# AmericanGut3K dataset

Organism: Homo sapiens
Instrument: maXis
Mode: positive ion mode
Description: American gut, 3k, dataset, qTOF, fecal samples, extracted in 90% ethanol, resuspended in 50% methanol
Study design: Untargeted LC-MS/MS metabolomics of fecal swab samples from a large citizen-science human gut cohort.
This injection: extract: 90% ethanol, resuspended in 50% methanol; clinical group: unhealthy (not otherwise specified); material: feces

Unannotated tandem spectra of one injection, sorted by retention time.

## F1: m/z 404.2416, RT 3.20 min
# mass	relative abundance
395.7348	22
232.1278	37
221.1372	25
210.1174	37
188.1037	53
177.1088	27
166.0900	48
144.0765	30
133.0853	81
89.0594	100

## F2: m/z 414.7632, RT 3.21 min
# mass	relative abundance
406.2501	19
265.1671	17
243.1513	15
221.1389	27
199.1254	33
177.1113	70
175.0958	13
155.0971	19
133.0853	95
89.0595	100

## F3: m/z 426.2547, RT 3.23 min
# mass	relative abundance
417.7425	26
417.2386	52
406.7478	19
232.1271	32
188.1036	33
177.1113	43
166.0912	30
144.0772	26
133.0858	55
89.0599	100

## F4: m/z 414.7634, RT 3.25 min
# mass	relative abundance
406.2520	23
243.1525	25
221.1366	25
199.1255	21
177.1102	71
155.0981	22
133.0853	100
124.0808	11
102.0663	12
89.0599	86

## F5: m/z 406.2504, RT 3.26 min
# mass	relative abundance
248.0587	7
221.1369	7
199.1255	17
177.1129	39
155.0998	26
133.0857	100
126.0909	7
124.0791	27
89.0594	63
80.0551	39

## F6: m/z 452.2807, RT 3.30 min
# mass	relative abundance
450.7470	39
450.2464	100
450.2052	17
435.2431	14
243.1536	14
177.1131	37
155.0998	18
133.0853	33
103.0400	22
89.0601	44

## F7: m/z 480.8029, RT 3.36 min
# mass	relative abundance
479.2440	32
472.2868	22
283.1764	15
243.1494	14
221.1396	44
199.1237	27
177.1124	73
155.0971	16
133.0851	100
89.0593	94

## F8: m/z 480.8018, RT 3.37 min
# mass	relative abundance
479.2472	10
265.1611	7
243.1491	8
221.1401	25
177.1109	65
166.0900	8
155.1002	9
133.0856	100
89.0597	78
87.0453	15

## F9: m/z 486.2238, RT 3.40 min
# mass	relative abundance
486.2200	25
350.1394	18
349.1384	100
346.1473	11
345.1435	75
289.1198	10
182.0798	11
168.0653	21
138.0906	32
89.0607	18

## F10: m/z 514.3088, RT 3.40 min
# mass	relative abundance
505.7955	25
505.2944	30
503.3175	22
502.8138	38
254.1462	18
221.1365	31
177.1132	48
166.0876	23
133.0858	100
89.0597	72

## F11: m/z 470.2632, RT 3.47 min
# mass	relative abundance
470.2642	100
468.3122	5
468.2524	7
346.1866	8
345.1806	42
344.1746	21
286.1641	6
272.1472	5
271.1370	6
166.0825	7

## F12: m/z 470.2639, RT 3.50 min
# mass	relative abundance
470.2653	100
468.2418	5
346.1874	10
345.1808	54
344.1694	12
272.1499	7
271.1454	5
211.1242	4
178.0881	4
166.0840	5

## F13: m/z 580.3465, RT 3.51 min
# mass	relative abundance
580.3459	32
578.3785	29
577.8698	26
577.3691	25
569.8541	24
569.3580	29
568.8525	51
177.1109	46
133.0851	100
89.0602	83

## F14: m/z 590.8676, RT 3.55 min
# mass	relative abundance
589.3149	18
587.8276	16
243.1506	15
221.1381	52
177.1115	68
144.0767	19
133.0853	96
124.0804	19
89.0591	100
87.0416	14

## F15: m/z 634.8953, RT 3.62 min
# mass	relative abundance
633.3389	52
626.3848	36
303.1738	29
243.1501	32
221.1366	35
199.1281	25
177.1124	86
134.0897	28
133.0851	91
89.0599	100

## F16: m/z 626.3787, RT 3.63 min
# mass	relative abundance
624.0312	22
623.0337	100
594.3375	8
593.3356	18
469.2482	11
468.2475	27
466.2314	10
344.1720	13
221.1401	12
133.0861	17

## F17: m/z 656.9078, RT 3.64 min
# mass	relative abundance
655.3523	39
283.1812	24
221.1377	36
180.0947	24
177.1112	56
133.0865	73
126.0909	23
102.0688	33
89.0583	100
80.0557	24

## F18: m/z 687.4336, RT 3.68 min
# mass	relative abundance
687.4324	100
685.3232	21
681.4100	34
679.9113	25
679.4088	42
678.9244	21
177.1120	34
133.0857	76
124.0803	33
89.0597	22

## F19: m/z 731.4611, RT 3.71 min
# mass	relative abundance
731.4620	100
723.9478	20
723.4457	30
722.9423	33
371.2213	15
177.1115	20
168.1094	21
163.1398	14
145.0794	17
89.0627	32

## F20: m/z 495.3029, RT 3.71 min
# mass	relative abundance
491.2760	28
263.1458	23
232.1313	30
219.1153	20
199.1231	19
188.1024	25
177.1090	64
144.0764	23
133.0855	100
89.0604	60

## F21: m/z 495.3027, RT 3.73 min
# mass	relative abundance
243.1502	18
221.1411	22
215.1285	18
199.1250	38
177.1151	27
166.0959	20
155.1026	22
133.0853	94
102.0673	25
89.0598	100

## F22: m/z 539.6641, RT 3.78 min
# mass	relative abundance
526.3355	20
301.8454	16
259.1549	16
221.1427	17
216.1332	18
215.1268	100
177.1134	45
166.0909	20
133.0856	41
89.0596	72

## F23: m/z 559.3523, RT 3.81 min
# mass	relative abundance
559.3570	14
542.3301	9
541.3259	18
524.3113	10
523.3133	15
303.1827	18
259.1549	10
216.1304	13
215.1271	100
133.0850	14

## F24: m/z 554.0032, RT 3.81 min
# mass	relative abundance
552.3041	19
548.6494	19
303.1862	25
221.1383	31
215.1275	100
177.1118	17
168.1046	18
133.0841	80
115.0774	17
89.0594	55

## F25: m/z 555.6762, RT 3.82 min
# mass	relative abundance
541.3214	19
523.3088	20
303.1823	11
265.1596	7
243.1532	17
215.1278	100
177.1104	17
133.0850	29
124.0812	8
89.0588	20

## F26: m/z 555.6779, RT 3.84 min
# mass	relative abundance
541.3185	28
523.3015	20
371.2277	17
303.1748	17
283.1786	18
265.1656	17
215.1256	100
177.1115	40
133.0853	48
89.0587	45

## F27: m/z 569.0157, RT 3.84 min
# mass	relative abundance
309.6940	19
221.1412	32
215.1248	30
185.1178	19
177.1110	44
155.1014	26
133.0853	20
124.0818	31
89.0600	100
87.0462	25

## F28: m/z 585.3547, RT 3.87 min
# mass	relative abundance
582.3672	26
567.3419	24
303.1817	21
221.1339	22
215.1269	100
177.1121	64
155.0961	21
134.0899	26
133.0845	68
89.0609	69

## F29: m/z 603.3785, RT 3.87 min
# mass	relative abundance
603.3800	13
585.3580	12
567.3354	16
303.1786	15
259.1537	18
216.1320	10
215.1278	100
197.1133	7
133.0854	17
89.0596	16

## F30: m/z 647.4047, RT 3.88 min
# mass	relative abundance
647.4049	30
629.3756	11
611.3681	8
303.1797	12
259.1539	10
216.1334	5
215.1275	100
197.1155	6
133.0838	7
89.0582	7

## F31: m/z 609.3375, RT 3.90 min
# mass	relative abundance
609.3336	19
607.3214	23
483.2288	8
304.1720	13
303.1707	49
181.1024	10
180.1023	100
177.1116	8
155.1001	8
133.0884	30

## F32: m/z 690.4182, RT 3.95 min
# mass	relative abundance
673.4067	16
347.2102	10
337.1440	6
303.1781	14
259.1514	29
216.1282	12
215.1279	100
182.0523	6
125.0650	6
89.0601	27

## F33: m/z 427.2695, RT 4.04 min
# mass	relative abundance
427.2691	100
425.7325	12
425.3152	14
425.2276	17
425.1740	16
215.1286	7
121.0736	21
118.0918	11
117.0914	27
89.0582	8

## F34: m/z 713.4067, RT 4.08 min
# mass	relative abundance
710.3989	59
460.2267	23
358.2069	17
357.2045	100
340.1964	33
339.1946	93
311.1956	36
293.1890	21
185.1295	19
177.1285	18

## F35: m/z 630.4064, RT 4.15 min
# mass	relative abundance
630.3976	70
628.2985	9
627.2454	9
595.3749	17
538.2155	9
371.2274	10
200.1360	14
199.1344	100
133.0861	12
124.0797	10

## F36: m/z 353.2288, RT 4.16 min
# mass	relative abundance
353.2278	100
351.1588	9
330.8705	9
321.6793	11
311.2040	13
269.1817	8
158.1005	9
149.0790	10
136.0754	8
120.0636	10

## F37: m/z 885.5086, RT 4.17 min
# mass	relative abundance
885.5103	100
883.4960	46
760.4288	34
759.4035	9
636.3535	12
635.3464	14
510.2519	13
508.2447	15
468.2470	20
343.1688	42

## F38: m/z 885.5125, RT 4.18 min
# mass	relative abundance
885.5145	100
883.4986	35
761.4295	20
760.4305	29
636.3332	12
635.3406	26
634.3110	9
511.2643	8
510.2603	14
343.1660	36

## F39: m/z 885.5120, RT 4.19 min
# mass	relative abundance
885.5168	100
883.4896	34
761.4246	12
760.4249	38
636.3467	10
635.3456	21
508.2527	6
436.2204	8
344.1697	11
343.1642	25

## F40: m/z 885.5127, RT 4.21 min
# mass	relative abundance
885.5092	100
883.5006	38
761.4372	17
760.4206	25
636.3405	10
635.3348	20
510.2540	11
509.2491	7
502.2938	9
343.1640	23

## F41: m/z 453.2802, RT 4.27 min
# mass	relative abundance
453.2810	100
451.3004	6
433.1881	21
379.2090	6
351.2518	8
347.2167	6
269.0961	7
238.8696	7
182.1042	8
168.0685	8

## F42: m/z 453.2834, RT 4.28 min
# mass	relative abundance
453.2847	100
433.1968	9
389.1350	10
351.2494	15
335.1515	8
236.1633	8
195.1201	7
179.0852	7
165.0659	7
136.1145	8

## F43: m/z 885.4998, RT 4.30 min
# mass	relative abundance
883.4910	100
761.4273	24
760.4347	41
636.3592	45
635.3453	62
510.2586	30
509.2482	36
502.2969	24
344.1692	22
343.1656	81

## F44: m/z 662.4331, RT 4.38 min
# mass	relative abundance
662.4368	100
659.3149	13
645.4020	32
639.2968	12
345.1603	13
162.0867	15
144.1064	16
143.1060	96
133.0880	16
89.0585	17

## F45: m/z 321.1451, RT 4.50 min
# mass	relative abundance
321.1461	100
311.9013	12
278.1565	9
257.1267	8
211.0453	8
197.0374	8
136.9336	10
126.0919	8
95.0845	14
75.0913	8

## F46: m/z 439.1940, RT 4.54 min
# mass	relative abundance
439.1969	100
416.7391	10
391.2827	11
387.2540	11
319.1475	15
225.1984	12
165.1339	10
131.0850	13
117.0683	13
93.0706	13

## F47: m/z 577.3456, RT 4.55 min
# mass	relative abundance
577.3440	100
575.3308	23
575.2856	15
495.2197	14
350.2719	13
253.3004	13
231.1207	19
183.1166	21
139.0978	15
131.0852	22

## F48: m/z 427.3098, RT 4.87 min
# mass	relative abundance
427.3121	2
410.2794	3
409.2804	19
172.1412	12
171.1379	100
133.0842	3
89.0599	3

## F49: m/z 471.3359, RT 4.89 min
# mass	relative abundance
471.3369	3
454.3087	5
453.3059	18
172.1416	10
171.1376	100
133.0853	3
89.0605	4

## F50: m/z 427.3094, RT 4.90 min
# mass	relative abundance
410.2759	3
409.2804	19
172.1417	12
171.1376	100
127.1124	2

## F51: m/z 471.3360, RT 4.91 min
# mass	relative abundance
471.3336	3
454.3092	5
453.3055	15
172.1415	11
171.1377	100
133.0859	3
89.0599	2

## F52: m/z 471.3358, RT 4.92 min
# mass	relative abundance
471.3335	5
454.3076	5
453.3041	15
172.1411	12
171.1375	100
133.0867	4
89.0598	4

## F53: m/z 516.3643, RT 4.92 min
# mass	relative abundance
514.3577	22
498.3364	4
497.3308	17
172.1407	10
171.1375	100
133.0864	4
89.0595	3

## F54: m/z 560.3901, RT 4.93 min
# mass	relative abundance
560.3926	3
558.3853	54
542.3614	7
541.3580	23
303.2151	2
177.1109	3
172.1409	10
171.1377	100
133.0852	6
89.0596	5

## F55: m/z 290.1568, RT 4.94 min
# mass	relative abundance
290.1555	100
288.1602	20
268.1424	8
251.0793	10
242.2453	6
233.0722	7
174.0702	6
171.1378	8
139.0529	7
135.0408	8

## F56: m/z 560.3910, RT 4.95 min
# mass	relative abundance
560.3900	3
558.3844	53
542.3626	8
541.3580	25
177.1125	3
172.1413	11
171.1376	100
133.0851	5
89.0598	4

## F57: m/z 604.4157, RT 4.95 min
# mass	relative abundance
604.4132	3
602.4109	45
586.3856	4
585.3842	14
177.1115	2
172.1407	14
171.1375	100
133.0851	6
89.0597	7

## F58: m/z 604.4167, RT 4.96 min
# mass	relative abundance
604.4198	3
602.4110	51
586.3889	4
585.3845	17
172.1414	12
171.1376	100
133.0854	8
89.0597	7

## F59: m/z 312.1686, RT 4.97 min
# mass	relative abundance
312.1685	100
277.0984	17
233.0674	18
207.0495	14
196.0851	32
189.0487	14
174.0784	16
172.1455	13
171.1435	15
161.0650	12

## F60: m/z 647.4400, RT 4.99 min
# mass	relative abundance
647.4422	17
630.4177	3
629.4144	11
215.1665	3
177.1120	2
172.1418	9
171.1378	100
133.0869	7
89.0599	5

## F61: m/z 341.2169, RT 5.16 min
# mass	relative abundance
339.2111	31
290.1464	19
289.1329	100
271.1200	23
252.1480	50
245.1438	24
243.1280	23
197.1532	43
161.1267	18
83.0879	20

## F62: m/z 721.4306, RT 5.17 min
# mass	relative abundance
617.3752	4
584.4809	6
439.1961	7
438.1934	29
437.1939	100
411.2543	11
385.2569	4
352.4341	5
190.1465	6
162.1071	4

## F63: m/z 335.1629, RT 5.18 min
# mass	relative abundance
335.1595	100
289.1319	17
289.1069	8
288.1360	8
228.2041	8
209.0911	20
194.0044	11
167.0256	9
161.1269	8
136.0737	8

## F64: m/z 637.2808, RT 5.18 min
# mass	relative abundance
637.2891	100
635.3900	13
634.3717	14
619.4052	18
577.2498	23
323.1849	20
255.1510	17
237.1648	13
207.0500	14
199.1492	15

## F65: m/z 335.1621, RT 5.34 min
# mass	relative abundance
335.1632	100
319.2076	9
301.1658	11
296.0862	11
289.2248	10
287.1636	9
217.1653	11
169.1226	9
149.0558	9
133.0973	9

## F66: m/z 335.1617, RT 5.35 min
# mass	relative abundance
335.1624	100
317.2497	8
313.0432	8
289.0994	7
277.1990	6
270.1530	6
137.0601	7
113.0607	7
109.0991	6
87.0459	6

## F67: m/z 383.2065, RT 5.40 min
# mass	relative abundance
383.2050	100
381.2137	15
375.7404	10
341.3339	9
327.2026	9
299.2440	11
185.1136	13
173.1361	13
166.0506	9
79.0582	11

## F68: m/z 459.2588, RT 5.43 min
# mass	relative abundance
459.2529	100
457.2933	17
387.1505	12
379.2912	12
375.2751	10
366.1734	12
187.1479	11
171.1373	19
127.0738	11
91.0537	11

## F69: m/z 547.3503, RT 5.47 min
# mass	relative abundance
545.3386	100
493.2166	49
475.1999	71
419.1859	48
411.2428	87
307.1952	62
292.2061	52
173.1311	62
133.0834	74
131.0829	46

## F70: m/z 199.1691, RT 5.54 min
# mass	relative abundance
199.1685	100
177.0197	3
157.1092	3
153.0701	2
102.0906	5
86.0961	2
85.1005	5
81.0700	4
75.9776	5

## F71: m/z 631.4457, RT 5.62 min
# mass	relative abundance
631.4476	16
614.4216	4
613.4164	11
200.1721	10
199.1689	100
177.1131	2
133.0859	8
89.0598	5

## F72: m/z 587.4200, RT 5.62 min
# mass	relative abundance
587.4208	9
570.3901	4
569.3898	12
200.1730	12
199.1693	100
133.0856	7
89.0598	5

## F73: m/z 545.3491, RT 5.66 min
# mass	relative abundance
543.3987	8
542.3882	24
542.3456	2
526.3724	5
525.3622	12
200.1709	15
199.1696	100
177.1133	2
133.0859	5
89.0605	3

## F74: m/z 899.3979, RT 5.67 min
# mass	relative abundance
899.3915	100
897.3943	20
895.5604	10
895.3596	10
840.3745	10
839.3690	20
597.3265	10
517.3022	10
335.2387	14
277.2100	11

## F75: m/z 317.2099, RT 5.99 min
# mass	relative abundance
317.2080	100
287.1914	15
269.2379	9
255.2385	13
255.0849	8
254.2454	12
240.1680	6
161.0978	7
154.9723	6
135.1186	7

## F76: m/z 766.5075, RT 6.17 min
# mass	relative abundance
766.5088	100
758.4849	11
451.2243	10
291.2324	23
247.2062	34
177.1120	18
133.0854	39
121.0658	13
89.0606	41
87.0447	13

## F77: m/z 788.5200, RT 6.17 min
# mass	relative abundance
788.5203	23
773.5281	5
291.2339	6
247.2061	5
228.2035	13
227.2005	100
221.1393	5
177.1120	8
133.0850	19
89.0602	15

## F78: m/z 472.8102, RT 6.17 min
# mass	relative abundance
464.2968	3
254.1447	3
228.2032	17
227.2009	100
210.1159	2
183.1740	6
177.1117	6
133.0871	9
89.0589	7
87.0428	3

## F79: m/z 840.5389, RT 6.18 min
# mass	relative abundance
840.5381	100
838.0120	3
837.5936	3
837.5048	4
836.5881	7
639.3562	3
228.2033	6
227.2001	9
133.0870	2
89.0587	2

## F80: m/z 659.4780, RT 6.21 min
# mass	relative abundance
659.4780	15
642.4505	3
641.4499	9
228.2036	14
227.2005	100
177.1118	3
133.0860	6
89.0597	5

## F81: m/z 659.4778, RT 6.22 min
# mass	relative abundance
659.4774	15
642.4507	3
641.4468	9
228.2040	14
227.2006	100
177.1116	2
133.0857	6
89.0599	5

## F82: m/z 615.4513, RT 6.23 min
# mass	relative abundance
615.4517	12
598.4247	4
597.4215	11
228.2041	15
227.2007	100
133.0859	4
89.0597	5

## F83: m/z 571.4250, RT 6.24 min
# mass	relative abundance
571.4252	13
554.3983	6
553.3956	19
228.2037	15
227.2004	100
177.1117	2
133.0857	4
89.0600	4

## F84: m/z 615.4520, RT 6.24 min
# mass	relative abundance
615.4513	14
598.4248	4
597.4206	12
228.2038	14
227.2004	100
133.0860	5
89.0599	5

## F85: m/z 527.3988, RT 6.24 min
# mass	relative abundance
527.3969	3
510.3723	5
509.3693	14
228.2037	15
227.2002	100
133.0856	3
89.0596	3

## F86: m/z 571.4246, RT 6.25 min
# mass	relative abundance
571.4243	14
554.3977	6
553.3948	21
228.2038	15
227.2004	100
177.1113	2
133.0853	4
89.0595	3

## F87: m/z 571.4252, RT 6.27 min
# mass	relative abundance
571.4247	9
554.3980	5
553.3946	14
228.2035	14
227.2004	100
133.0852	5
89.0599	3

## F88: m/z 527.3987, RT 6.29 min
# mass	relative abundance
527.3976	5
510.3725	5
509.3691	15
228.2040	14
227.2002	100
133.0854	3
89.0600	2

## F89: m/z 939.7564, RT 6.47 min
# mass	relative abundance
641.4940	12
640.4901	49
639.4872	100
376.2463	11
375.2433	25
358.2328	17
357.2303	49
345.2385	32
339.2202	50
321.2095	9

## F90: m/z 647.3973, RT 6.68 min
# mass	relative abundance
647.3993	100
645.4257	17
644.4291	10
569.3662	6
515.2752	5
285.2606	5
227.1989	6
222.1324	5
189.1634	7
121.1000	5

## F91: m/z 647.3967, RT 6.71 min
# mass	relative abundance
647.3959	100
645.4233	16
641.3896	7
591.3111	7
509.7946	7
427.7994	7
322.2425	9
242.2926	7
228.2046	7
145.1079	7

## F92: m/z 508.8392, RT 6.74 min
# mass	relative abundance
507.2863	17
506.3715	6
506.3108	6
500.3306	7
256.2345	20
255.2311	100
253.2074	6
210.1154	11
133.0834	9
89.0595	15

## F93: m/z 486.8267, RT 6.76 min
# mass	relative abundance
485.3137	15
478.3158	8
256.2322	18
255.2312	100
233.2244	5
211.2011	6
133.0867	12
123.1147	7
95.0856	7
89.0582	10

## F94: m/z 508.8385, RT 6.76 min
# mass	relative abundance
507.2739	15
500.3293	15
491.3800	15
279.2358	7
256.2274	16
255.2312	100
227.2005	42
166.0910	8
133.0873	12
123.1180	12

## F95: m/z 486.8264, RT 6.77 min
# mass	relative abundance
485.3215	12
485.2810	9
359.7553	4
293.2047	5
256.2330	19
255.2318	100
211.2053	6
144.0759	5
133.0835	8
95.0870	7

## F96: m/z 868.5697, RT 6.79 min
# mass	relative abundance
868.5681	100
867.0427	1
865.6201	2
864.6227	7
639.3600	3
257.2416	5
256.2370	10
255.2333	12
133.0906	1

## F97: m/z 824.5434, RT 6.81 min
# mass	relative abundance
824.5430	100
821.5913	1
820.5920	6
595.3283	2
257.2392	4
256.2376	8
255.2323	8

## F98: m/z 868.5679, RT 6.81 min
# mass	relative abundance
868.5704	100
866.6153	2
865.6404	2
864.6115	5
864.5670	2
257.2386	2
256.2349	8
255.2323	11
255.2089	2
133.0871	3

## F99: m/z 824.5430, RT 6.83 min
# mass	relative abundance
824.5434	100
821.5991	4
820.5914	5
820.5251	1
595.3290	2
257.2417	3
256.2363	6
255.2319	5

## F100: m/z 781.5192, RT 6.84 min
# mass	relative abundance
781.5202	10
779.5144	100
